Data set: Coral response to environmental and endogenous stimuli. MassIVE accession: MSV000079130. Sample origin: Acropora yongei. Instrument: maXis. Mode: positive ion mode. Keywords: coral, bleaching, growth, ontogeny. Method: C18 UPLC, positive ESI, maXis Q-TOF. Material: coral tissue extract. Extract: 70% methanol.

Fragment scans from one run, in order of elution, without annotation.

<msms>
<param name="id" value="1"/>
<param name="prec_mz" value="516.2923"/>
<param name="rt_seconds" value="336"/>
<mass_to_charge>104.108 125.000 133.105 184.074 185.076 186.079 191.144 258.099 278.953 333.840 334.892 356.082 422.817 498.279</mass_to_charge>
<relInt>296 117 54 999 132 65 57 57 59 66 57 56 53 58</relInt>
</msms>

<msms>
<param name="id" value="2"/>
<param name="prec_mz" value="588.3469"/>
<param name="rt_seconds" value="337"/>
<mass_to_charge>104.109 125.008 155.007 184.074 185.082 258.105 331.268 387.295 392.888 418.315 421.165 485.280 503.264 570.364</mass_to_charge>
<relInt>795 147 142 999 305 278 195 204 135 158 147 145 230 505</relInt>
</msms>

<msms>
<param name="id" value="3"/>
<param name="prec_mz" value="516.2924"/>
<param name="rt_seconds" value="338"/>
<mass_to_charge>104.108 109.099 173.133 184.075 193.091 195.101 265.952 308.033 332.946 345.178 353.028 357.156 414.871 429.258</mass_to_charge>
<relInt>198 94 102 999 114 108 123 99 116 95 113 111 113 99</relInt>
</msms>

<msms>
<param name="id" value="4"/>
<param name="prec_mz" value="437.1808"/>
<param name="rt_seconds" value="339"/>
<mass_to_charge>122.108 157.063 177.131 235.162 291.955 297.184 299.078 303.127 304.118 309.180 323.179 327.893 384.820 435.299</mass_to_charge>
<relInt>586 576 624 701 586 624 615 999 691 615 557 576 691 586</relInt>
</msms>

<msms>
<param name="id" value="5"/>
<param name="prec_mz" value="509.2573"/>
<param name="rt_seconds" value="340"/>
<mass_to_charge>157.021 179.069 201.090 217.031 239.155 260.043 261.059 267.087 279.210 341.877 439.224 469.163 487.807 507.357</mass_to_charge>
<relInt>697 662 709 802 709 686 686 872 686 662 790 662 790 999</relInt>
</msms>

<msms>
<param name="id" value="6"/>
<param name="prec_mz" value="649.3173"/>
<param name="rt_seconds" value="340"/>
<mass_to_charge>125.121 136.053 259.104 275.131 313.101 313.165 340.866 405.220 437.197 457.329 489.911 490.038 511.809 647.376</mass_to_charge>
<relInt>164 170 196 173 173 173 209 177 999 218 180 167 186 177</relInt>
</msms>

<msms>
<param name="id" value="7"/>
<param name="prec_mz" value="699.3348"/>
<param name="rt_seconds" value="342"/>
<mass_to_charge>181.094 185.049 293.211 332.011 358.168 437.198 438.189 440.188 445.116 453.172 456.231 511.251 576.916 697.427</mass_to_charge>
<relInt>606 685 640 606 651 954 999 629 730 977 674 629 629 707</relInt>
</msms>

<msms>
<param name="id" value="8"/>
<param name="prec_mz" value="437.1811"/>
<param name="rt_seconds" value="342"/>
<mass_to_charge>125.092 159.005 159.085 193.050 195.065 204.013 223.082 266.089 269.064 276.982 295.184 303.123 331.184 417.232</mass_to_charge>
<relInt>623 752 594 554 574 584 683 792 564 564 703 999 603 603</relInt>
</msms>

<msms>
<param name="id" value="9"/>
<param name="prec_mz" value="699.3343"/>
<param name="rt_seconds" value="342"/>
<mass_to_charge>135.112 159.119 162.101 163.060 185.130 205.111 249.117 359.171 389.228 421.251 437.195 438.194 573.917 579.297</mass_to_charge>
<relInt>524 621 524 601 592 466 640 563 514 582 999 563 835 553</relInt>
</msms>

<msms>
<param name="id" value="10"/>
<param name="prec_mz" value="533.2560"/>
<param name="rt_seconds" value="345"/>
<mass_to_charge>122.127 124.088 145.106 243.955 254.019 254.153 265.119 318.111 318.214 359.843 435.187 437.082 454.914 475.258</mass_to_charge>
<relInt>985 746 732 944 802 732 929 732 788 901 732 999 830 732</relInt>
</msms>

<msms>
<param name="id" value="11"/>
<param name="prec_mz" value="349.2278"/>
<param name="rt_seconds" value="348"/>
<mass_to_charge>105.070 119.087 129.072 131.085 147.118 157.102 159.119 169.104 173.134 175.153 187.148 197.133 215.182 239.181</mass_to_charge>
<relInt>607 753 523 999 500 655 670 500 638 556 523 489 899 582</relInt>
</msms>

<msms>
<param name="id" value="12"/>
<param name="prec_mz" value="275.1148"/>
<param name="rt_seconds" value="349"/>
<mass_to_charge>91.054 97.029 112.991 118.030 119.085 131.003 133.101 147.032 149.012 156.037 158.997 167.022 191.026 201.008</mass_to_charge>
<relInt>167 193 180 216 198 999 249 657 332 572 175 195 193 167</relInt>
</msms>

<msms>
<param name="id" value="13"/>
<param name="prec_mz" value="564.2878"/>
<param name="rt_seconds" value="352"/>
<mass_to_charge>104.107 146.983 161.132 204.041 249.149 277.141 294.139 306.133 359.263 364.866 365.182 451.339 505.232 506.236</mass_to_charge>
<relInt>597 264 154 259 151 149 156 166 172 192 179 161 999 487</relInt>
</msms>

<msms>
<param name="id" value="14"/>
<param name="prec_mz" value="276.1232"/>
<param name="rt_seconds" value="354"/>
<mass_to_charge>131.002 131.088 135.115 140.985 147.032 147.116 149.014 152.947 156.036 180.949 191.023 204.115 217.046 233.032</mass_to_charge>
<relInt>999 270 245 294 314 205 412 254 591 314 379 277 279 486</relInt>
</msms>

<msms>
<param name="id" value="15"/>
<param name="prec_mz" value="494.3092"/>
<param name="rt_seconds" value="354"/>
<mass_to_charge>104.109 115.039 117.076 121.098 171.128 184.075 186.076 288.922 311.264 319.013 338.057 366.122 391.240 423.189</mass_to_charge>
<relInt>300 89 85 81 84 999 95 106 139 82 91 92 94 88</relInt>
</msms>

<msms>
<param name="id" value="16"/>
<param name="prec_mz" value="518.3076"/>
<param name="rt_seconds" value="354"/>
<mass_to_charge>104.107 105.109 146.989 159.120 169.048 181.021 184.074 185.087 200.148 346.077 457.235 459.253 500.321 518.312</mass_to_charge>
<relInt>705 135 114 108 122 103 999 110 105 124 383 110 147 105</relInt>
</msms>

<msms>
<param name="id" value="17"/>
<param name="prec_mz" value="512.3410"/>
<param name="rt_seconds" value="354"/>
<mass_to_charge>117.069 121.102 131.086 135.118 147.117 149.134 151.108 157.100 159.118 161.133 173.133 175.150 241.199 259.208</mass_to_charge>
<relInt>339 280 226 257 575 280 243 224 271 379 271 662 559 999</relInt>
</msms>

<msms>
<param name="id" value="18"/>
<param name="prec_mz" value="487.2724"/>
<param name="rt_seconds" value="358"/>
<mass_to_charge>105.071 109.018 113.056 123.118 163.111 185.046 217.195 250.048 259.069 265.116 326.237 336.208 365.201 446.292</mass_to_charge>
<relInt>540 549 486 594 531 477 999 477 468 567 477 504 522 486</relInt>
</msms>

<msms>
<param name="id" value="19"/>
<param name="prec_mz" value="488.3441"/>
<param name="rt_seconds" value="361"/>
<mass_to_charge>104.108 132.105 137.019 158.999 209.061 252.152 261.020 279.051 282.920 293.215 333.961 405.012 431.276 471.373</mass_to_charge>
<relInt>999 373 183 202 180 208 189 177 189 208 171 192 199 205</relInt>
</msms>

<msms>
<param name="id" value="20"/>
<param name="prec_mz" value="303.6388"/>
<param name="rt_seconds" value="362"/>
<mass_to_charge>104.107 112.989 119.079 125.001 138.050 158.037 163.015 167.044 181.026 184.075 185.079 200.161 240.099 287.095</mass_to_charge>
<relInt>622 289 201 450 198 192 195 207 258 999 204 198 368 218</relInt>
</msms>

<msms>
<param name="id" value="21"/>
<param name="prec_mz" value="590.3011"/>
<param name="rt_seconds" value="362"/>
<mass_to_charge>146.983 181.035 231.208 241.187 331.235 385.275 386.268 405.299 405.352 406.302 407.260 531.053 531.250 532.252</mass_to_charge>
<relInt>999 87 92 92 81 445 140 84 104 114 480 83 785 188</relInt>
</msms>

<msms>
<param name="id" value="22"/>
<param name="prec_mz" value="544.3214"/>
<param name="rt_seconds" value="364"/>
<mass_to_charge>104.025 104.108 146.985 184.075 189.031 231.118 242.221 337.267 387.385 432.485 465.176 483.252 484.258 487.285</mass_to_charge>
<relInt>100 281 117 999 103 105 108 100 101 155 117 197 179 100</relInt>
</msms>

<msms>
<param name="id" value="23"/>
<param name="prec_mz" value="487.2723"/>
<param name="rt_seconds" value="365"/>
<mass_to_charge>137.021 184.011 184.074 245.142 253.297 311.175 325.247 327.922 347.127 359.221 387.793 394.860 425.265 485.256</mass_to_charge>
<relInt>999 701 731 865 895 731 955 790 835 686 940 880 775 850</relInt>
</msms>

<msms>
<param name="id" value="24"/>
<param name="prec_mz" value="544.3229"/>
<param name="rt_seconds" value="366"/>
<mass_to_charge>104.108 105.111 124.998 166.061 184.075 185.079 213.170 258.112 361.279 395.480 483.242 484.253 526.322 527.335</mass_to_charge>
<relInt>236 31 77 29 999 105 25 69 44 25 46 30 73 42</relInt>
</msms>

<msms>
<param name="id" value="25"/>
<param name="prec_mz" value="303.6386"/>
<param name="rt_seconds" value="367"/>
<mass_to_charge>104.107 109.101 112.992 117.074 149.137 162.946 173.099 180.956 184.075 212.238 224.107 226.018 228.977 240.098</mass_to_charge>
<relInt>719 350 438 375 230 261 217 306 999 407 331 334 277 287</relInt>
</msms>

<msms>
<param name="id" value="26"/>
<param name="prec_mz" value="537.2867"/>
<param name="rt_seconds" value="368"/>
<mass_to_charge>104.106 136.991 148.063 266.957 277.178 279.083 283.100 291.078 358.957 386.845 419.249 449.839 535.333 535.393</mass_to_charge>
<relInt>999 435 385 428 407 414 442 428 378 407 385 378 392 385</relInt>
</msms>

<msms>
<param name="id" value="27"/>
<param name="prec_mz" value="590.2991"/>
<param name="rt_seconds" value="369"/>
<mass_to_charge>104.107 146.982 184.078 261.039 311.143 386.289 387.294 405.296 409.273 410.278 503.270 531.247 533.261 547.273</mass_to_charge>
<relInt>538 999 238 124 128 122 155 168 186 248 151 137 488 120</relInt>
</msms>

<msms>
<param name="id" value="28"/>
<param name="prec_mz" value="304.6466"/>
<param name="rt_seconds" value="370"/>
<mass_to_charge>104.114 109.103 123.118 124.999 131.091 181.024 184.074 197.097 210.976 233.113 235.070 249.152 252.904 296.149</mass_to_charge>
<relInt>397 391 379 397 439 500 999 433 373 379 397 379 391 614</relInt>
</msms>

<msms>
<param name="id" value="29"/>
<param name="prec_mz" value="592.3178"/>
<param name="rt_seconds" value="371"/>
<mass_to_charge>104.107 113.061 130.080 144.065 146.984 227.057 309.159 387.290 388.310 409.269 532.260 533.266 534.275 537.318</mass_to_charge>
<relInt>255 166 184 310 999 171 176 405 252 410 171 639 213 266</relInt>
</msms>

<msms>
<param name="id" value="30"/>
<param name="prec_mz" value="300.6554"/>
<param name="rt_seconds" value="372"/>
<mass_to_charge>104.109 110.976 115.040 124.995 132.105 147.127 157.014 161.021 161.067 167.079 211.074 234.137 246.084 271.128</mass_to_charge>
<relInt>999 229 250 315 240 236 236 219 263 226 270 270 222 257</relInt>
</msms>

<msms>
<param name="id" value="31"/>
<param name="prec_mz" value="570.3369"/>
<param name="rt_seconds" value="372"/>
<mass_to_charge>104.106 146.983 158.962 159.118 184.075 185.077 189.127 276.943 363.295 388.287 445.028 563.383 567.355 568.346</mass_to_charge>
<relInt>180 87 67 65 999 93 76 70 79 120 66 73 90 105</relInt>
</msms>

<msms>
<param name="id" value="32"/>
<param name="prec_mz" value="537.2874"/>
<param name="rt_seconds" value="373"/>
<mass_to_charge>118.071 200.955 258.086 273.147 291.992 321.242 349.172 349.228 350.143 400.881 438.040 447.134 472.878 519.278</mass_to_charge>
<relInt>945 739 712 739 890 917 917 780 876 739 767 712 808 999</relInt>
</msms>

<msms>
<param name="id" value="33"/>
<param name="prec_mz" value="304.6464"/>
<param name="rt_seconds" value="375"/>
<mass_to_charge>102.925 104.107 109.101 112.991 117.074 119.083 125.006 135.004 184.074 192.962 239.894 240.097 256.028 280.944</mass_to_charge>
<relInt>407 746 542 432 389 456 456 389 999 592 426 481 493 407</relInt>
</msms>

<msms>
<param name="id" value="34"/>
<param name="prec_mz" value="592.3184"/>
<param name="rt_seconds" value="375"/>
<mass_to_charge>104.107 123.046 146.982 184.077 205.057 317.178 387.289 489.236 507.254 509.277 519.323 533.261 534.264 535.270</mass_to_charge>
<relInt>621 101 210 89 95 101 149 172 152 93 114 999 327 133</relInt>
</msms>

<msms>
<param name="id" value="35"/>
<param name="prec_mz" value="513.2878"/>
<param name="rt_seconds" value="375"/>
<mass_to_charge>104.107 135.087 135.126 149.098 186.106 239.238 332.235 346.148 350.687 361.166 414.770 479.339 495.020 496.345</mass_to_charge>
<relInt>999 356 315 345 368 321 362 415 321 438 374 614 315 444</relInt>
</msms>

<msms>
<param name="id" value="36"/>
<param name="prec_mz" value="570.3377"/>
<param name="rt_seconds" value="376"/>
<mass_to_charge>104.108 105.064 147.120 149.140 155.104 158.960 184.075 185.074 337.099 387.292 389.126 480.996 483.248 509.266</mass_to_charge>
<relInt>343 54 68 63 60 54 999 127 58 87 57 59 68 153</relInt>
</msms>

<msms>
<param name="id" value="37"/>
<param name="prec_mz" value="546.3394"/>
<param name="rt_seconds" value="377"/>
<mass_to_charge>104.089 104.106 105.109 106.050 117.072 124.999 181.026 184.073 335.752 347.200 356.795 363.292 364.282 528.352</mass_to_charge>
<relInt>82 411 85 88 79 77 78 999 83 95 73 125 84 139</relInt>
</msms>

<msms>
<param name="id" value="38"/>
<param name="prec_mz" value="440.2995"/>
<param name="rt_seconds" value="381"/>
<mass_to_charge>135.052 139.116 203.144 220.984 247.071 257.233 266.285 267.184 267.290 268.294 279.163 284.293 297.174 340.194</mass_to_charge>
<relInt>171 166 144 139 142 152 999 166 152 152 200 272 163 144</relInt>
</msms>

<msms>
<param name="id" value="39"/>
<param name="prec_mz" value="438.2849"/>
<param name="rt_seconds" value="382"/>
<mass_to_charge>109.099 135.059 142.027 155.011 198.052 263.020 266.285 267.288 268.291 284.297 285.301 364.262 420.286</mass_to_charge>
<relInt>30 20 32 86 30 22 999 166 20 211 82 95 50</relInt>
</msms>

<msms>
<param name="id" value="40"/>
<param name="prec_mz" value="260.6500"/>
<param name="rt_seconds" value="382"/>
<mass_to_charge>104.108 112.993 118.919 131.004 134.101 136.933 139.032 154.941 162.949 184.075 192.960 193.966 198.966 210.971</mass_to_charge>
<relInt>232 426 214 174 154 999 198 170 420 579 242 186 190 276</relInt>
</msms>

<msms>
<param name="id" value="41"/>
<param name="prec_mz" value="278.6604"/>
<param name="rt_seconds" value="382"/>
<mass_to_charge>104.108 112.991 118.918 136.931 154.943 184.076 192.960 198.970 210.966 211.977 222.017 228.980 254.099 254.990</mass_to_charge>
<relInt>603 871 293 999 296 377 371 299 432 209 287 282 206 335</relInt>
</msms>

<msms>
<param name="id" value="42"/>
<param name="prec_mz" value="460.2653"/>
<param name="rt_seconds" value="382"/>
<mass_to_charge>120.967 176.994 177.173 178.999 189.023 195.007 227.180 248.113 283.124 337.270 399.225 411.938 417.239 418.242</mass_to_charge>
<relInt>209 710 73 92 69 81 67 65 70 168 131 62 999 308</relInt>
</msms>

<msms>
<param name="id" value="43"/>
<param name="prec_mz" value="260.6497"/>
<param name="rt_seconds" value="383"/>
<mass_to_charge>104.107 112.992 118.918 131.002 136.931 140.932 154.942 162.946 180.956 184.076 192.958 208.000 210.971 228.978</mass_to_charge>
<relInt>243 274 363 194 999 170 506 502 277 486 656 172 357 165</relInt>
</msms>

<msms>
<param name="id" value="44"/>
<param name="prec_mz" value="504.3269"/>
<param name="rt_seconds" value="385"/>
<mass_to_charge>104.108 105.107 124.079 176.993 239.050 242.026 364.977 401.246 417.238 419.289 445.267 446.273 447.268 502.330</mass_to_charge>
<relInt>260 60 134 64 60 67 61 90 62 65 999 315 115 93</relInt>
</msms>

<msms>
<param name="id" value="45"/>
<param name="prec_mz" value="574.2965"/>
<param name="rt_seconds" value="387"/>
<mass_to_charge>95.085 133.105 135.118 173.019 178.170 184.075 185.080 226.083 272.102 303.115 307.161 389.308 390.311 554.438</mass_to_charge>
<relInt>62 107 101 80 72 915 107 74 63 63 103 999 335 74</relInt>
</msms>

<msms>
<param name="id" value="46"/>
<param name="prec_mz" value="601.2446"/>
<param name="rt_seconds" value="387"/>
<mass_to_charge>135.011 175.013 176.075 198.970 247.960 253.078 339.105 353.245 359.191 394.270 419.273 470.660 560.264 583.276</mass_to_charge>
<relInt>819 721 735 735 874 777 777 721 846 999 805 708 735 708</relInt>
</msms>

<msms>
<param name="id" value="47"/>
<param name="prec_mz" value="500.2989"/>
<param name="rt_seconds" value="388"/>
<mass_to_charge>104.108 106.067 124.076 124.999 181.025 184.073 204.042 205.043 211.856 272.056 342.978 355.211 412.859 498.222</mass_to_charge>
<relInt>187 631 999 244 180 173 510 171 140 150 142 140 209 152</relInt>
</msms>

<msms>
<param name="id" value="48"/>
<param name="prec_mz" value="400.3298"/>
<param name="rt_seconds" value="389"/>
<mass_to_charge>85.030 109.102 119.098 123.088 127.032 129.054 129.081 144.103 183.116 199.153 304.137 341.271 342.277 358.158</mass_to_charge>
<relInt>738 617 556 539 539 625 495 999 495 539 539 556 912 495</relInt>
</msms>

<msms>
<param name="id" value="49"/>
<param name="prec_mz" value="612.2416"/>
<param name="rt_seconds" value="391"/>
<mass_to_charge>105.077 107.967 184.095 283.017 328.135 371.232 421.182 463.692 472.722 507.219 507.744 508.225 525.224 526.226</mass_to_charge>
<relInt>228 343 221 204 231 235 251 228 224 985 231 438 999 347</relInt>
</msms>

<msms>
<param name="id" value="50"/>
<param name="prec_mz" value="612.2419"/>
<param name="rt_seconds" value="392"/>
<mass_to_charge>184.081 200.951 327.687 358.082 371.181 408.310 492.839 507.219 508.226 509.284 525.233 526.218 526.250 551.289</mass_to_charge>
<relInt>206 210 200 200 210 190 187 999 432 216 688 213 403 311</relInt>
</msms>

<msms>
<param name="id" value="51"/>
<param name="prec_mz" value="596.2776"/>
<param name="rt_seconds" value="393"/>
<mass_to_charge>120.964 135.117 195.006 207.999 295.160 371.213 390.313 392.848 491.247 492.263 509.264 510.272 520.920 593.354</mass_to_charge>
<relInt>241 218 287 663 184 221 224 184 436 233 999 666 235 184</relInt>
</msms>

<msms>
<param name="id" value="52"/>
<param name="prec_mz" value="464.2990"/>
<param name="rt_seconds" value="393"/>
<mass_to_charge>95.089 123.058 123.937 159.117 243.027 292.299 292.349 293.305 309.204 310.307 311.312 366.175 384.327 445.321</mass_to_charge>
<relInt>151 142 144 156 151 999 142 330 149 337 200 160 167 142</relInt>
</msms>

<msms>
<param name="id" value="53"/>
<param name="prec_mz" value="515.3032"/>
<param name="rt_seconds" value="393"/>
<mass_to_charge>140.070 151.076 169.082 182.045 217.110 245.054 259.086 266.911 296.155 335.107 343.203 406.169 413.206 513.493</mass_to_charge>
<relInt>794 725 890 876 807 725 999 739 876 890 807 698 849 917</relInt>
</msms>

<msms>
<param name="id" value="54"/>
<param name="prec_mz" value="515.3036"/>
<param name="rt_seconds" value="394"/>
<mass_to_charge>104.106 107.966 122.062 132.110 140.078 185.038 203.050 261.148 354.195 356.923 373.261 381.185 411.234 503.075</mass_to_charge>
<relInt>666 626 545 717 878 565 697 596 555 545 565 616 999 586</relInt>
</msms>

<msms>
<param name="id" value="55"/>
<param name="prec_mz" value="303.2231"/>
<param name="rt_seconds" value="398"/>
<mass_to_charge>91.055 92.057 105.069 116.062 117.072 119.088 129.070 131.086 132.091 133.103 143.084 145.101 159.116 169.108</mass_to_charge>
<relInt>360 231 544 228 299 534 289 999 251 313 296 598 353 333</relInt>
</msms>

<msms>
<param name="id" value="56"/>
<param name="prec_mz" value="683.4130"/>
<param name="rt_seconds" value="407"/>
<mass_to_charge>140.136 158.967 184.072 222.085 364.205 373.231 375.233 402.288 403.295 435.095 508.895 524.770 546.458 580.428</mass_to_charge>
<relInt>924 790 865 970 776 820 776 984 910 790 880 895 820 999</relInt>
</msms>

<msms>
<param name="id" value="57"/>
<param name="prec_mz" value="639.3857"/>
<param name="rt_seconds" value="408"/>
<mass_to_charge>133.087 151.078 311.027 312.876 327.199 335.125 343.254 361.203 365.186 384.152 388.890 438.860 446.275 508.819</mass_to_charge>
<relInt>966 766 799 932 866 883 899 849 916 982 999 849 883 816</relInt>
</msms>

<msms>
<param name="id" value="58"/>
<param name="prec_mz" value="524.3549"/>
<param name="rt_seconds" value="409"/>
<mass_to_charge>104.107 105.111 155.013 184.075 185.078 186.079 193.089 258.113 341.306 506.364 507.363</mass_to_charge>
<relInt>332 45 21 999 37 36 21 58 111 81 27</relInt>
</msms>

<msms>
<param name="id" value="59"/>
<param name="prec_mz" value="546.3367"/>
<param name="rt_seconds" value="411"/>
<mass_to_charge>104.107 105.109 146.981 153.051 176.990 189.990 204.047 207.998 341.307 396.783 461.266 462.261 487.278 488.285</mass_to_charge>
<relInt>256 104 167 114 99 104 94 99 261 99 336 118 999 438</relInt>
</msms>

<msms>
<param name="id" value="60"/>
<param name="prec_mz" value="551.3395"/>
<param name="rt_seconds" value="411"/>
<mass_to_charge>124.994 184.075 197.091 209.087 227.024 335.191 341.301 421.313 435.320 461.280 468.840 487.280 490.285 543.522</mass_to_charge>
<relInt>343 999 331 319 331 354 540 372 360 656 372 354 366 325</relInt>
</msms>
